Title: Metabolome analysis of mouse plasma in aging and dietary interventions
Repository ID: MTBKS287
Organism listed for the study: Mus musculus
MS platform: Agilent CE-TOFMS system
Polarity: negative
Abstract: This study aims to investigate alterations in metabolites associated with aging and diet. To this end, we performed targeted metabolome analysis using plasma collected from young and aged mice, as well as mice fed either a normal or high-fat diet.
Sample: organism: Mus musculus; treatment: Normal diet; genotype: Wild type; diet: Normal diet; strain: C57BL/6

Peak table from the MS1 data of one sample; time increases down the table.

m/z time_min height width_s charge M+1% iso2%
118.818 8.01 1.5e3 3 - - -
120.172 8.04 6.8e3 4 - - -
121.739 8.04 1.5e3 4 - - -
60.600 8.05 3.8e3 5 - - -
61.244 8.06 2.1e3 4 - - -
60.992 8.07 5.9e3 5 - - -
60.573 8.07 3.6e3 5 - - -
58.469 8.07 1.8e3 8 - - -
120.971 8.08 2.3e3 3 - - -
121.547 8.08 1.6e3 5 - - -
72.996 8.08 1.5e3 7 - - -
94.018 8.09 4.1e3 7 - - -
118.844 8.09 1.6e3 6 - - -
92.498 8.10 2.0e3 7 - - -
60.184 8.11 6.7e3 16 - - -
134.043 8.11 2.1e3 7 - - -
121.586 8.11 1.7e3 11 - - -
58.745 8.13 4.3e3 5 - - -
60.518 8.13 3.8e3 5 - - -
92.224 8.14 4.2e3 6 - - -
121.355 8.14 2.0e3 7 - - -
118.198 8.15 1.9e3 6 - - -
121.143 8.16 2.8e3 9 - - -
120.281 8.17 5.4e3 9 - - -
61.796 8.17 1.4e3 6 - - -
128.999 8.18 2.2e3 39 - - -
72.996 8.18 1.6e3 7 - - -
118.071 8.20 1.7e3 3 - - -
94.014 8.21 4.2e3 5 - - -
61.090 8.21 2.9e3 7 - - -
681.036 8.21 1.7e3 47 - - -
120.842 8.23 2.6e3 6 - - -
121.817 8.24 1.5e3 9 - - -
58.918 8.25 3.9e3 5 - - -
124.036 8.25 2.7e3 18 - - -
120.173 8.26 7.0e3 11 - - -
92.458 8.26 2.2e3 6 - - -
61.436 8.26 1.8e3 5 - - -
118.831 8.26 1.5e3 4 - - -
58.834 8.27 4.1e3 11 - - -
61.600 8.29 1.6e3 5 - - -
92.162 8.30 5.9e3 6 - - -
121.419 8.31 1.8e3 6 - - -
118.141 8.34 1.9e3 5 - - -
92.581 8.37 1.6e3 3 - - -
134.043 8.38 2.2e3 18 - - -
59.931 8.40 7.6e3 6 - - -
120.447 8.40 3.9e3 8 - - -
92.448 8.41 2.5e3 7 - - -
92.475 8.41 2.3e3 7 - - -
59.913 8.44 7.9e3 7 - - -
120.728 8.44 2.8e3 6 - - -
118.515 8.44 1.7e3 7 - - -
61.719 8.46 1.6e3 9 - - -
119.732 8.47 9.3e3 4 - - -
121.355 8.47 1.9e3 5 - - -
118.958 8.47 1.8e3 3 - - -
120.549 8.48 3.4e3 7 - - -
121.528 8.48 1.7e3 4 - - -
121.612 8.48 1.6e3 7 - - -
58.860 8.49 4.1e3 6 - - -
58.687 8.49 3.9e3 5 - - -
120.472 8.50 4.0e3 9 - - -
120.696 8.50 3.0e3 6 - - -
118.672 8.50 1.7e3 5 - - -
58.838 8.52 4.2e3 9 - - -
118.609 8.52 1.7e3 5 - - -
73.028 8.52 1.6e3 33 - - -
60.301 8.53 5.2e3 7 - - -
72.996 8.53 1.8e3 23 - - -
119.924 8.54 6.5e3 4 - - -
60.184 8.54 6.5e3 11 - - -
60.991 8.54 6.0e3 34 - - -
58.669 8.54 3.9e3 6 - - -
118.819 8.54 1.5e3 8 - - -
77.023 8.55 2.0e3 8 - - -
120.933 8.56 2.5e3 5 - - -
61.609 8.56 1.6e3 7 - - -
60.166 8.58 6.6e3 8 - - -
61.235 8.58 2.1e3 4 - - -
61.509 8.58 1.7e3 7 - - -
118.767 8.58 1.6e3 7 - - -
92.190 8.59 4.8e3 8 - - -
92.291 8.59 3.5e3 12 - - -
61.172 8.59 2.4e3 4 - - -
118.072 8.59 1.8e3 7 - - -
62.028 8.60 2.4e3 5 - - -
120.357 8.63 4.4e3 3 - - -
60.854 8.64 2.7e3 7 - - -
60.881 8.64 2.6e3 7 - - -
120.971 8.64 2.3e3 5 - - -
61.381 8.64 1.9e3 4 - - -
58.941 8.65 4.2e3 5 - - -
120.517 8.65 3.5e3 7 - - -
124.040 8.65 2.0e3 11 - - -
61.559 8.66 1.6e3 5 - - -
60.211 8.67 6.1e3 7 - - -
58.546 8.67 3.0e3 5 - - -
655.993 8.67 1.6e3 34 - - -
92.683 8.67 1.4e3 8 - - -
106.021 8.69 1.6e3 6 - - -
60.129 8.70 8.7e3 9 - - -
92.369 8.70 3.0e3 8 - - -
58.490 8.70 1.9e3 5 - - -
118.280 8.70 1.7e3 7 - - -
95.997 8.72 1.4e3 11 - - -
58.972 8.73 4.5e3 13 - - -
80.976 8.73 2.9e3 81 - - -
118.602 8.73 1.8e3 8 - - -
67.968 8.74 9.8e3 48 - - -
74.939 8.76 8.5e3 3 - - -
69.966 8.76 4.7e3 32 - - -
98.968 8.76 4.5e3 89 - - -
77.023 8.79 2.4e3 7 - - -
194.984 8.79 2.2e3 5 - - -
61.345 8.79 2.0e3 3 - - -
120.370 8.80 4.7e3 3 - - -
92.268 8.80 3.9e3 5 - - -
152.059 8.80 1.8e3 14 - - -
121.618 8.80 1.6e3 5 - - -
60.265 8.82 5.7e3 5 - - -
120.920 8.82 2.5e3 4 - - -
144.996 8.82 2.3e3 41 - - -
61.792 8.82 1.7e3 9 - - -
121.547 8.82 1.7e3 5 - - -
120.952 8.83 2.5e3 9 - - -
61.163 8.83 2.4e3 5 - - -
59.810 8.84 1.0e4 4 - - -
120.172 8.84 7.1e3 23 - - -
61.089 8.84 3.2e3 11 - - -
60.849 8.84 2.9e3 8 - - -
106.025 8.85 2.1e3 5 - - -
150.048 8.85 1.7e3 11 - - -
92.772 8.85 1.4e3 9 - - -
92.224 8.87 4.3e3 9 - - -
120.779 8.87 2.8e3 13 - - -
92.571 8.87 1.9e3 5 - - -
118.691 8.87 1.6e3 5 - - -
121.862 8.87 1.4e3 11 - - -
59.841 8.88 9.5e3 3 - - -
110.973 8.88 5.7e3 6 - - -
61.263 8.88 2.1e3 7 - - -
118.622 8.88 1.8e3 5 - - -
208.945 8.88 1.6e3 6 - - -
92.665 8.88 1.6e3 5 - - -
124.955 8.89 3.1e3 5 - - -
60.945 8.89 2.7e3 5 - - -
79.956 8.90 2.3e3 5 - - -
121.393 8.90 2.0e3 18 - - -
152.064 8.90 2.0e3 6 - - -
60.220 8.92 6.5e3 7 - - -
98.960 8.92 5.3e3 5 - - -
92.593 8.93 1.6e3 7 - - -
62.024 8.94 2.6e3 9 - - -
92.649 8.94 1.4e3 4 - - -
61.828 8.95 1.6e3 7 - - -
86.003 8.96 1.4e3 225 - - -
194.983 8.97 2.3e3 3 - - -
121.496 8.97 1.9e3 7 - - -
58.900 8.98 4.2e3 7 - - -
118.349 8.98 2.1e3 7 - - -
118.933 8.98 1.7e3 11 - - -
180.087 8.98 1.5e3 298 - - -
58.829 8.99 4.3e3 6 - - -
61.728 8.99 1.6e3 7 - - -
60.184 9.01 7.0e3 14 - - -
120.274 9.01 5.5e3 3 - - -
60.754 9.01 3.0e3 6 - - -
134.044 9.01 2.8e3 43 - - -
121.207 9.01 2.6e3 13 - - -
120.529 9.03 3.8e3 5 - - -
106.021 9.04 2.3e3 9 - - -
92.520 9.04 2.0e3 4 - - -
61.527 9.05 1.8e3 4 - - -
150.048 9.06 1.9e3 47 - - -
61.217 9.07 2.4e3 8 - - -
61.765 9.07 1.5e3 6 - - -
121.739 9.07 1.5e3 6 - - -
58.695 9.08 4.2e3 8 - - -
118.015 9.08 2.0e3 3 - - -
194.988 9.09 2.3e3 13 - - -
94.988 9.12 2.8e3 5 - - -
60.432 9.13 4.5e3 4 - - -
61.907 9.14 1.5e3 13 - - -
60.148 9.15 7.2e3 3 - - -
60.346 9.15 5.3e3 4 - - -
61.531 9.15 1.8e3 6 - - -
91.035 9.15 1.6e3 5 - - -
61.819 9.15 1.5e3 5 - - -
682.029 9.16 1.4e3 11 - - -
58.937 9.17 4.8e3 5 - - -
61.281 9.17 2.2e3 7 - - -
152.064 9.17 2.0e3 16 - - -
121.932 9.17 1.4e3 9 - - -
61.299 9.18 2.2e3 9 - - -
152.059 9.18 2.0e3 23 - - -
92.683 9.18 1.4e3 5 - - -
118.869 9.19 1.6e3 3 - - -
60.129 9.21 9.1e3 6 - - -
60.233 9.21 6.6e3 5 - - -
120.990 9.21 2.4e3 7 - - -
60.428 9.22 4.6e3 5 - - -
120.894 9.22 2.6e3 5 - - -
61.109 9.23 3.0e3 6 - - -
121.599 9.23 1.7e3 9 - - -
121.143 9.24 2.8e3 5 - - -
106.021 9.24 1.9e3 25 - - -
61.472 9.24 1.9e3 4 - - -
61.728 9.24 1.5e3 5 - - -
118.198 9.25 2.0e3 5 - - -
120.645 9.26 3.3e3 4 - - -
60.954 9.26 2.7e3 7 - - -
61.408 9.26 2.0e3 4 - - -
120.243 9.27 5.6e3 7 - - -
118.768 9.27 1.7e3 5 - - -
60.184 9.28 6.8e3 9 - - -
61.217 9.28 2.3e3 5 - - -
61.358 9.28 2.0e3 8 - - -
60.831 9.29 2.9e3 9 - - -
61.386 9.29 1.9e3 5 - - -
92.151 9.31 1.0e4 8 - - -
58.967 9.32 4.4e3 6 - - -
60.958 9.33 2.6e3 4 - - -
65.998 9.33 1.5e3 11 - - -
60.555 9.35 4.1e3 8 - - -
61.573 9.35 1.7e3 6 - - -
58.941 9.37 4.6e3 7 - - -
60.799 9.37 2.8e3 3 - - -
61.595 9.37 1.7e3 5 - - -
61.623 9.37 1.6e3 3 - - -
120.517 9.38 3.9e3 5 - - -
194.988 9.38 2.2e3 11 - - -
118.211 9.39 2.0e3 7 - - -
118.933 9.39 1.8e3 3 - - -
119.771 9.41 9.5e3 6 - - -
59.896 9.41 8.4e3 13 - - -
58.678 9.42 4.1e3 7 - - -
60.618 9.42 3.7e3 5 - - -
61.117 9.42 2.7e3 3 - - -
120.856 9.42 2.6e3 4 - - -
124.035 9.42 2.5e3 50 - - -
58.972 9.43 4.4e3 9 - - -
92.313 9.43 3.4e3 7 - - -
60.532 9.44 3.8e3 5 - - -
60.917 9.44 2.6e3 5 - - -
121.252 9.44 2.3e3 5 - - -
62.027 9.45 2.4e3 7 - - -
118.533 9.45 1.9e3 5 - - -
118.109 9.46 1.9e3 6 - - -
92.504 9.47 2.0e3 6 - - -
77.022 9.47 1.8e3 28 - - -
121.618 9.47 1.6e3 11 - - -
92.403 9.48 2.6e3 8 - - -
152.063 9.48 2.1e3 25 - - -
61.509 9.48 1.9e3 5 - - -
121.368 9.49 1.9e3 5 - - -
61.765 9.49 1.5e3 4 - - -
121.746 9.49 1.5e3 6 - - -
61.856 9.49 1.4e3 9 - - -
61.117 9.51 2.7e3 5 - - -
118.438 9.51 1.8e3 3 - - -
121.489 9.52 1.8e3 5 - - -
121.291 9.53 2.0e3 4 - - -
58.919 9.55 4.1e3 6 - - -
118.831 9.55 1.7e3 5 - - -
92.190 9.56 4.7e3 6 - - -
60.500 9.56 4.2e3 7 - - -
61.308 9.56 2.1e3 6 - - -
120.740 9.57 3.0e3 3 - - -
121.444 9.57 1.9e3 7 - - -
120.919 9.58 2.6e3 11 - - -
61.135 9.58 2.5e3 11 - - -
194.984 9.58 2.5e3 13 - - -
61.190 9.58 2.3e3 5 - - -
58.811 9.61 4.5e3 7 - - -
60.455 9.61 4.3e3 7 - - -
121.265 9.61 2.3e3 6 - - -
123.993 9.61 2.1e3 5 - - -
120.173 9.62 7.5e3 12 - - -
58.883 9.63 4.1e3 5 - - -
120.984 9.63 2.3e3 5 - - -
61.372 9.63 2.1e3 6 - - -
77.024 9.63 2.0e3 15 - - -
59.859 9.64 9.5e3 5 - - -
121.284 9.65 2.2e3 7 - - -
121.233 9.67 2.3e3 5 - - -
60.518 9.68 4.0e3 7 - - -
60.885 9.68 2.7e3 5 - - -
62.028 9.70 2.4e3 7 - - -
92.638 9.72 1.5e3 5 - - -
120.779 9.74 3.0e3 5 - - -
61.235 9.74 2.4e3 5 - - -
92.492 9.74 2.1e3 9 - - -
61.783 9.74 1.5e3 7 - - -
60.455 9.75 4.5e3 4 - - -
61.893 9.75 1.5e3 5 - - -
60.745 9.76 3.0e3 10 - - -
92.133 9.77 1.0e4 6 - - -
121.547 9.77 1.7e3 5 - - -
60.958 9.78 2.6e3 9 - - -
92.425 9.78 2.6e3 7 - - -
106.021 9.78 1.8e3 16 - - -
61.746 9.78 1.6e3 9 - - -
92.162 9.80 5.9e3 5 - - -
120.281 9.80 5.3e3 8 - - -
92.190 9.80 4.9e3 4 - - -
134.043 9.80 3.0e3 63 - - -
103.005 9.81 7.9e3 3 - - -
120.466 9.81 4.1e3 6 - - -
120.715 9.81 3.1e3 9 - - -
118.016 9.81 1.8e3 13 - - -
119.904 9.82 7.4e3 6 - - -
118.387 9.82 2.1e3 5 - - -
61.692 9.82 1.6e3 7 - - -
60.437 9.83 4.5e3 5 - - -
120.651 9.83 3.4e3 4 - - -
120.958 9.83 2.5e3 7 - - -
61.208 9.83 2.2e3 3 - - -
61.650 9.83 1.6e3 8 - - -
194.984 9.84 2.4e3 11 - - -
118.072 9.84 1.9e3 5 - - -
144.996 9.85 2.0e3 55 - - -
118.488 9.85 1.9e3 6 - - -
60.908 9.86 2.7e3 6 - - -
118.933 9.87 1.8e3 11 - - -
61.536 9.87 1.7e3 4 - - -
67.969 9.87 1.4e3 38 - - -
61.336 9.90 2.0e3 5 - - -
61.842 9.90 1.5e3 4 - - -
59.819 9.91 9.6e3 7 - - -
121.765 9.91 1.4e3 6 - - -
119.771 9.92 9.1e3 5 - - -
60.505 9.93 4.0e3 7 - - -
120.613 9.93 3.3e3 6 - - -
123.993 9.93 1.9e3 13 - - -
118.793 9.93 1.6e3 9 - - -
120.357 9.94 4.8e3 7 - - -
152.063 9.94 1.9e3 21 - - -
61.564 9.94 1.6e3 7 - - -
194.988 9.95 2.5e3 35 - - -
118.577 9.95 1.8e3 7 - - -
60.129 9.97 8.8e3 6 - - -
91.004 9.97 5.7e3 82 - - -
120.580 9.97 3.5e3 7 - - -
92.425 9.97 2.5e3 8 - - -
118.653 9.97 1.8e3 9 - - -
118.710 9.98 1.7e3 7 - - -
666.024 9.98 1.6e3 82 - - -
77.996 10.00 4.5e3 252 - - -
120.715 10.01 3.1e3 6 - - -
120.919 10.01 2.5e3 5 - - -
121.220 10.02 2.3e3 3 - - -
118.261 10.04 2.0e3 5 - - -
118.793 10.04 1.8e3 6 - - -
59.787 10.05 1.0e4 3 - - -
94.990 10.05 2.4e3 11 - - -
61.295 10.05 2.1e3 11 - - -
150.048 10.05 1.7e3 105 - - -
152.059 10.06 1.8e3 9 - - -
61.500 10.06 1.8e3 4 - - -
61.090 10.07 3.1e3 9 - - -
61.646 10.07 1.6e3 14 - - -
61.778 10.07 1.4e3 7 - - -
60.256 10.10 5.7e3 7 - - -
58.634 10.10 4.0e3 5 - - -
60.184 10.11 7.0e3 11 - - -
92.190 10.11 4.7e3 7 - - -
120.414 10.11 4.4e3 6 - - -
121.534 10.12 1.9e3 13 - - -
120.001 10.13 6.2e3 7 - - -
104.000 10.13 2.6e3 4 - - -
118.539 10.13 1.7e3 4 - - -
682.020 10.13 1.7e3 6 1 41 -
210.009 10.14 1.0e4 5 1 23 -
122.046 10.14 2.6e3 5 - - -
61.870 10.14 1.4e3 6 - - -
106.021 10.15 2.0e3 37 - - -
120.249 10.16 5.6e3 7 - - -
120.281 10.16 5.3e3 9 - - -
121.445 10.16 1.9e3 5 - - -
118.609 10.16 1.8e3 3 - - -
120.869 10.19 2.6e3 3 - - -
294.981 10.19 1.8e3 168 - - -
120.511 10.20 3.9e3 5 - - -
60.772 10.20 3.0e3 4 - - -
92.526 10.20 2.0e3 5 - - -
58.608 10.21 3.7e3 5 - - -
192.020 10.22 8.7e3 4 - - -
99.008 10.22 7.2e3 4 - - -
113.024 10.22 2.6e3 4 - - -
59.914 10.23 8.0e3 5 - - -
121.201 10.23 2.3e3 8 - - -
60.908 10.24 2.6e3 7 - - -
119.937 10.25 6.8e3 5 - - -
118.590 10.25 1.9e3 7 - - -
92.291 10.26 3.7e3 5 - - -
152.059 10.26 2.1e3 7 - - -
92.191 10.30 4.9e3 6 - - -
120.383 10.30 4.6e3 7 - - -
118.971 10.31 1.8e3 5 - - -
